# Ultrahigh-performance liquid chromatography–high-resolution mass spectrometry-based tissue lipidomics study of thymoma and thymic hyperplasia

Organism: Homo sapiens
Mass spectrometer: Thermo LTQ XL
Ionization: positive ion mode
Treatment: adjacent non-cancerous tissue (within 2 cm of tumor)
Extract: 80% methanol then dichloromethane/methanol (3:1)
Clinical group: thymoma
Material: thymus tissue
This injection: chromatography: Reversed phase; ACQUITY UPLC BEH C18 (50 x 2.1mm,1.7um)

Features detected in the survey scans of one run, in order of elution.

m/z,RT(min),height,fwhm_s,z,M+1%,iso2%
732.542,0.87,8.5e3,6,-,-,-
351.336,0.87,6.8e3,4,-,-,-
119.574,0.87,6.7e3,5,-,-,-
477.353,0.87,6.1e3,4,-,-,-
542.321,0.87,5.5e3,11,-,-,-
291.252,0.87,3.8e3,7,-,-,-
354.336,0.89,4.6e4,10,-,-,-
955.574,0.89,4.2e4,5,1,43,-
384.346,0.89,3.3e4,17,1,25,-
196.784,0.89,2.4e4,6,-,-,-
429.403,0.89,2.3e4,17,1,29,-
1004.619,0.89,2.2e4,4,-,-,-
644.491,0.89,1.8e4,6,-,-,-
566.439,0.89,1.5e4,9,-,-,-
548.253,0.89,1.5e4,6,-,-,-
688.517,0.89,1.0e4,6,-,-,-
548.298,0.89,9.4e3,4,-,-,-
380.250,0.89,8.8e3,6,-,-,-
594.470,0.89,8.7e3,8,-,-,-
482.322,0.89,7.6e3,4,-,-,-
458.346,0.89,7.5e3,4,-,-,-
506.285,0.89,6.6e3,5,-,-,-
196.865,0.89,5.3e3,6,-,-,-
1111.629,0.89,3.6e3,16,-,-,-
814.615,0.90,5.1e4,3,1,43,-
523.244,0.90,3.7e4,5,1,19,-
600.464,0.90,2.3e4,6,1,30,-
558.376,0.90,2.1e4,5,1,40,-
320.258,0.90,1.8e4,5,-,-,-
840.631,0.90,1.6e4,4,-,-,-
986.596,0.90,1.4e4,4,-,-,-
770.588,0.90,1.4e4,5,1,49,-
1006.597,0.90,1.1e4,6,-,-,-
484.281,0.90,9.4e3,7,-,-,-
720.441,0.90,7.9e3,10,-,-,-
343.375,0.90,7.7e3,8,-,-,-
361.320,0.90,6.7e3,5,-,-,-
132.588,0.90,6.2e3,4,-,-,-
386.361,0.90,5.9e3,7,-,-,-
524.296,0.92,1.6e4,7,1,35,-
507.269,0.92,1.4e4,6,-,-,-
838.616,0.92,1.4e4,4,-,-,-
322.294,0.92,1.2e4,4,-,-,-
137.045,0.92,1.1e4,8,-,-,-
400.340,0.92,8.5e3,5,-,-,-
370.294,0.92,8.3e3,6,-,-,-
758.551,0.92,8.1e3,4,-,-,-
1031.604,0.92,5.3e3,6,-,-,-
388.341,0.92,4.5e3,13,-,-,-
205.074,0.92,4.3e3,9,-,-,-
175.118,0.92,4.1e3,6,-,-,-
353.351,0.94,5.5e4,6,1,17,-
512.413,0.94,4.3e4,6,1,22,-
556.439,0.94,3.4e4,6,1,35,-
371.362,0.94,3.2e4,6,1,25,-
312.325,0.94,2.8e4,7,1,17,-
572.368,0.94,2.8e4,6,1,28,-
196.788,0.94,2.1e4,8,-,-,-
658.506,0.94,1.9e4,6,1,31,-
526.407,0.94,1.9e4,5,1,39,-
376.317,0.94,1.8e4,6,1,21,-
980.618,0.94,1.7e4,4,1,76,-
836.599,0.94,1.5e4,5,-,-,-
427.424,0.94,1.5e4,6,-,-,-
610.368,0.94,1.5e4,6,-,-,-
702.532,0.94,1.0e4,4,-,-,-
1006.633,0.94,8.8e3,5,-,-,-
256.227,0.94,8.4e3,6,-,-,-
784.570,0.94,8.4e3,6,1,59,-
242.284,0.94,8.0e3,5,-,-,-
746.558,0.94,7.3e3,6,-,-,-
484.362,0.94,6.9e3,6,-,-,-
468.388,0.95,5.8e4,6,1,15,-
344.315,0.95,2.9e4,6,-,-,-
707.663,0.95,1.8e4,5,1,38,-
706.461,0.95,1.3e4,6,-,-,-
344.351,0.95,1.2e4,5,-,-,-
427.351,0.95,8.9e3,4,-,-,-
681.647,0.95,8.7e3,6,-,-,-
580.358,0.95,7.8e3,9,-,-,-
653.615,0.95,7.7e3,6,-,-,-
654.329,0.95,7.2e3,4,-,-,-
722.455,0.95,5.5e3,7,-,-,-
1023.639,0.95,5.5e3,7,-,-,-
374.301,0.97,5.7e4,5,1,14,-
594.374,0.97,3.2e4,7,1,36,-
425.408,0.97,3.0e4,6,-,-,-
278.247,0.97,2.5e4,6,-,-,-
614.480,0.97,2.4e4,6,1,40,-
703.631,0.97,1.7e4,4,-,-,-
390.276,0.97,1.7e4,6,-,-,-
353.316,0.97,1.6e4,4,-,-,-
651.600,0.97,1.3e4,4,-,-,-
317.246,0.97,9.5e3,6,-,-,-
336.316,0.97,8.9e3,6,-,-,-
652.415,0.97,8.3e3,7,-,-,-
625.584,0.97,7.6e3,6,-,-,-
303.231,0.97,7.6e3,9,-,-,-
725.612,0.97,6.8e3,4,-,-,-
518.320,0.97,6.0e3,4,-,-,-
